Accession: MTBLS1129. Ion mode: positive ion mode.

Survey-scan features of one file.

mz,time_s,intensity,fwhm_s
260.133,386,2.7e4,4
498.229,386,1.7e4,4
480.817,386,1.6e4,2
459.245,386,1.6e4,4
470.384,386,1.5e4,3
251.642,386,1.4e4,3
308.294,386,1.2e4,3
457.203,386,1.2e4,3
536.228,386,1.1e4,3
268.633,386,6.9e3,2
510.267,386,4.2e3,1
252.643,386,3.7e3,3
516.238,386,3.1e3,4
531.292,387,5.7e3,3
778.924,387,3.8e3,3
629.312,387,2.5e4,5
539.278,387,1.2e4,3
512.316,387,1.1e4,3
644.261,387,6.3e3,5
475.417,387,4.1e3,2
419.252,387,3.2e3,5
528.363,387,2.2e4,5
331.126,387,6.2e3,5
791.966,387,3.9e3,3
475.412,387,3.4e3,4
289.658,388,1.7e4,2
544.757,388,1.6e4,3
757.921,388,5.0e3,3
508.751,388,4.5e3,4
368.351,388,4.5e3,4
321.210,388,3.3e3,6
955.541,388,1.3e4,3
184.073,388,1.2e4,4
552.317,388,1.0e4,4
524.157,388,1.0e4,2
497.248,388,8.1e3,3
441.313,388,7.6e3,3
282.652,388,7.1e3,5
583.813,388,4.5e3,5
526.887,388,4.4e3,2
836.496,388,4.1e3,3
981.609,388,3.3e3,3
590.328,388,1.2e4,5
625.454,388,1.2e4,2
314.642,388,1.1e4,5
801.999,388,9.8e3,3
420.286,388,8.7e3,4
177.957,388,6.9e3,6
290.639,388,5.7e3,4
550.317,388,5.6e3,3
805.000,388,5.3e3,3
373.870,388,5.3e3,3
280.959,388,3.5e3,3
266.284,389,2.4e4,4
997.581,389,1.9e4,2
491.312,389,1.2e4,3
438.788,389,9.5e3,3
533.842,389,9.5e3,3
417.236,389,9.5e3,4
518.774,389,7.4e3,4
913.529,389,6.2e3,4
508.285,389,5.6e3,4
364.260,389,5.4e3,3
628.289,389,5.0e3,6
240.102,389,4.8e3,2
271.650,389,4.7e3,4
771.460,389,4.4e3,3
230.638,389,4.1e3,3
251.152,389,3.6e3,3
509.289,389,3.5e3,4
578.278,389,3.5e3,5
621.273,389,3.2e3,3
457.270,389,1.6e4,3
456.216,389,1.4e4,4
372.345,389,7.4e3,4
510.287,389,6.4e3,3
612.319,389,4.9e3,6
717.938,389,4.5e3,3
477.779,389,3.9e3,4
251.149,389,3.7e3,3
736.916,389,3.5e3,2
623.296,389,2.1e4,5
239.126,389,1.7e4,5
260.658,389,1.1e4,4
426.837,389,1.0e4,2
506.276,389,8.9e3,5
290.159,389,5.3e3,5
427.843,389,5.1e3,2
247.630,389,5.1e3,4
645.277,389,4.4e3,6
474.227,390,8.6e3,4
331.622,390,6.4e3,6
476.370,390,1.1e4,3
257.601,390,6.5e3,2
389.265,390,4.7e3,3
451.212,390,3.4e3,5
544.232,390,3.1e3,5
448.340,390,1.8e4,3
562.244,390,4.9e3,4
284.296,391,1.7e4,4
198.941,391,1.3e4,1
101.950,391,9.1e3,2
151.035,391,8.1e3,10
231.908,391,7.2e3,19
280.096,391,5.8e3,2
594.352,391,8.4e3,3
530.324,391,6.6e3,3
564.301,391,4.6e3,4
548.371,391,7.0e3,4
156.041,391,3.8e3,36
258.130,391,3.3e3,11
305.662,392,6.4e3,4
363.319,392,4.1e3,4
472.359,392,3.2e3,23
468.309,392,4.7e3,5
637.265,392,3.9e3,6
621.294,392,3.6e3,4
625.390,392,6.1e3,32
300.992,393,7.3e3,4
274.656,393,3.9e3,4
406.269,393,9.7e3,4
301.140,393,7.4e3,4
232.927,393,6.0e3,30
490.286,393,3.1e3,3
229.139,393,3.2e3,4
399.175,393,7.3e3,4
134.117,393,7.2e3,32
272.933,393,5.9e3,3
217.104,393,4.5e3,7
169.044,393,3.6e3,28
465.277,393,3.5e3,1
126.989,393,3.4e3,12
371.100,393,3.3e3,4
411.094,394,1.8e4,3
239.969,394,6.9e3,6
184.002,394,8.1e3,30
282.903,394,3.4e3,5
398.363,394,6.0e3,4
342.335,396,1.9e4,3
125.087,396,4.3e3,7
326.378,396,3.6e3,3
507.326,397,6.1e3,3
565.255,397,5.1e3,5
125.082,397,3.9e3,4
292.300,397,7.4e3,4
443.250,397,5.4e3,2
243.644,397,5.1e3,5
441.210,397,3.6e3,4
273.663,398,1.0e4,4
482.235,398,8.0e3,5
520.236,398,4.3e3,5
483.287,398,4.2e3,3
570.246,398,4.1e3,3
530.359,398,9.0e3,4
525.309,398,3.4e3,2
293.662,399,2.7e4,3
440.407,399,1.2e4,4
632.321,399,7.2e3,4
780.509,399,5.5e3,4
441.408,399,3.4e3,3
854.579,399,3.2e3,4
414.357,399,2.3e4,3
440.412,399,1.2e4,3
335.639,399,3.6e3,3
253.633,399,5.5e3,4
490.289,399,5.3e3,4
341.265,399,3.2e3,13
788.612,400,3.7e3,20
160.987,400,3.7e3,31
471.328,400,3.5e3,13
438.294,400,3.4e3,6
736.481,400,7.6e3,4
810.559,400,4.8e3,4
297.240,400,4.4e3,6
766.528,401,7.8e3,3
594.306,401,6.8e3,3
282.903,401,3.6e3,24
316.631,401,3.3e3,3
274.656,401,2.0e4,3
309.278,401,1.1e4,3
255.945,401,1.1e4,20
283.661,401,3.5e3,4
692.456,402,6.9e3,4
345.194,402,4.3e3,4
722.503,402,9.8e3,4
394.350,402,4.8e3,4
389.220,402,4.4e3,4
349.295,403,2.5e4,4
350.325,403,2.3e4,4
151.096,403,9.9e3,4
506.323,403,3.9e3,2
343.223,403,9.8e3,4
311.275,403,4.7e3,5
267.250,403,4.1e3,4
440.374,403,3.8e3,3
273.914,403,3.2e3,3
228.233,404,1.4e4,4
678.476,404,1.3e4,4
648.434,404,6.0e3,4
272.933,404,5.6e3,15
609.342,404,3.2e3,5
82.015,404,3.2e3,19
634.451,404,1.5e4,4
437.197,405,3.4e3,5
272.936,405,5.3e3,3
239.966,405,7.7e3,14
273.917,406,3.9e3,3
126.989,406,3.7e3,19
229.142,406,3.4e3,5
590.425,406,1.6e4,5
426.357,406,8.2e3,4
604.405,406,5.4e3,5
595.381,406,3.5e3,5
494.320,406,1.2e4,5
217.104,406,5.5e3,5
546.399,407,1.3e4,4
337.104,407,3.9e3,32
261.130,407,3.6e3,20
428.335,407,3.4e3,16
534.391,407,3.2e3,7
677.340,408,6.3e3,3
551.355,408,3.9e3,5
759.571,408,3.4e3,26
603.539,408,3.3e3,3
490.328,408,2.4e4,3
313.273,408,3.3e3,7
536.370,408,2.3e4,4
502.374,408,8.2e3,5
394.270,408,6.6e3,3
560.380,408,4.5e3,4
287.661,408,4.1e3,4
507.327,409,5.7e3,5
229.142,409,3.2e3,3
463.303,409,5.7e3,5
110.008,409,1.0e4,32
458.346,409,4.2e3,5
273.914,409,3.7e3,5
413.265,410,3.9e3,8
419.275,410,6.7e3,5
375.250,410,6.2e3,6
437.190,410,3.5e3,15
217.107,411,5.1e3,2
516.356,411,4.0e3,5
454.327,411,3.2e3,3
360.361,411,1.3e4,3
474.295,411,6.4e3,3
574.385,411,5.4e3,3
245.635,411,4.6e3,3
490.259,411,3.7e3,2
346.270,412,4.0e3,4
324.288,412,3.6e3,4
520.274,413,7.1e3,3
480.307,413,4.2e3,4
450.356,413,1.6e4,3
665.460,413,6.0e3,6
477.229,413,3.3e3,4
504.305,413,1.4e4,3
260.638,413,9.0e3,4
261.133,414,4.4e3,4
282.164,414,5.1e3,4
546.353,415,2.4e4,3
376.318,415,6.1e3,5
239.966,415,6.5e3,10
608.323,415,6.5e3,3
450.291,415,4.3e3,13
476.371,415,4.1e3,3
273.914,417,3.8e3,8
312.362,417,7.3e3,3
371.766,417,5.5e3,62
217.104,418,6.1e3,10
478.326,418,9.3e3,4
400.379,418,6.9e3,3
627.532,418,4.6e3,32
603.533,418,3.8e3,11
309.204,418,8.6e3,3
225.911,419,7.4e3,31
413.269,419,4.8e3,13
688.522,419,3.9e3,4
297.240,419,5.1e3,4
362.236,419,3.5e3,5
508.341,419,3.4e3,4
115.963,420,5.6e3,63
387.205,420,4.1e3,3
644.493,420,5.1e3,3
285.241,420,5.8e3,4
441.185,420,5.4e3,3
101.951,421,9.6e3,1
231.910,421,7.3e3,2
151.035,421,6.4e3,16
566.276,421,2.7e4,3
808.582,421,2.0e4,3
480.404,421,1.9e4,3
780.549,421,1.4e4,3
804.548,421,9.4e3,3
550.386,421,8.3e3,3
806.563,421,6.7e3,5
572.368,421,6.1e3,2
867.542,421,6.0e3,3
448.289,421,6.0e3,3
778.534,421,5.5e3,3
754.529,421,3.6e3,2
258.130,421,3.6e3,13
589.173,421,3.3e3,3
588.256,421,7.9e3,3
583.266,421,6.6e3,3
600.467,421,5.3e3,3
529.255,421,5.3e3,3
512.783,421,3.4e3,3
754.536,421,3.2e3,6
311.604,421,3.2e3,2
538.243,422,2.7e4,4
461.265,422,2.3e4,4
269.643,422,2.0e4,4
518.255,422,1.4e4,4
504.535,422,1.1e4,3
273.163,422,9.7e3,3
500.244,422,8.5e3,4
520.773,422,6.7e3,3
985.611,422,6.6e3,3
302.615,422,6.3e3,4
493.809,422,4.9e3,3
464.535,422,4.5e3,2
279.612,422,4.2e3,4
579.271,422,3.9e3,4
605.249,422,3.7e3,3
443.251,422,3.5e3,5
530.254,422,3.4e3,4
760.924,422,3.3e3,3
310.310,422,2.1e4,4
963.638,422,1.3e4,3
483.945,422,7.9e3,2
261.650,422,7.1e3,3
421.270,422,6.2e3,5
271.980,422,4.0e3,4
781.945,422,3.5e3,3
290.138,422,6.5e3,4
500.801,422,4.0e3,3
781.953,422,3.8e3,3
514.333,423,1.3e4,3
531.308,423,8.7e3,3
273.670,423,6.0e3,3
294.690,423,4.0e3,4
546.774,423,2.4e4,3
541.294,423,9.0e3,3
556.443,423,5.0e3,4
291.645,423,4.5e3,3
794.992,423,4.0e3,3
526.023,423,2.4e4,3
530.378,423,2.1e4,4
184.072,423,1.0e4,5
627.471,423,9.9e3,3
526.173,423,7.6e3,2
805.026,423,6.5e3,3
283.175,423,4.9e3,3
808.035,423,3.9e3,3
646.278,424,1.6e4,4
552.330,424,9.9e3,3
294.187,424,8.5e3,4
614.336,424,8.3e3,4
370.365,424,6.9e3,4
311.162,424,6.6e3,4
808.023,424,4.3e3,3
177.957,424,3.7e3,6
631.328,424,2.4e4,4
323.638,424,1.7e4,4
625.313,424,1.6e4,4
592.347,424,1.1e4,4
554.333,424,9.5e3,3
626.302,424,9.1e3,4
535.359,424,8.4e3,3
332.628,424,7.6e3,4
512.416,424,7.0e3,4
315.650,424,6.4e3,5
303.192,424,6.3e3,4
585.830,424,3.7e3,3
312.161,424,3.4e3,4
735.415,424,6.9e3,3
600.404,424,6.6e3,3
630.304,424,5.5e3,4
467.296,424,4.9e3,4
475.280,424,4.7e3,8
619.297,424,3.2e3,4
467.301,425,4.8e3,3
442.388,425,3.8e3,3
376.319,425,4.8e3,4
473.346,426,3.8e3,5
396.383,426,3.2e3,4
255.945,427,5.2e3,5
429.319,427,4.3e3,4
239.969,427,3.6e3,3
280.263,427,5.2e3,3
273.646,427,6.9e3,3
297.239,427,4.5e3,5
385.292,427,4.1e3,4
472.366,427,4.0e3,3
341.266,428,7.2e3,2
217.104,428,5.9e3,8
503.242,428,3.9e3,4
530.321,428,1.6e4,3
367.322,428,5.5e3,4
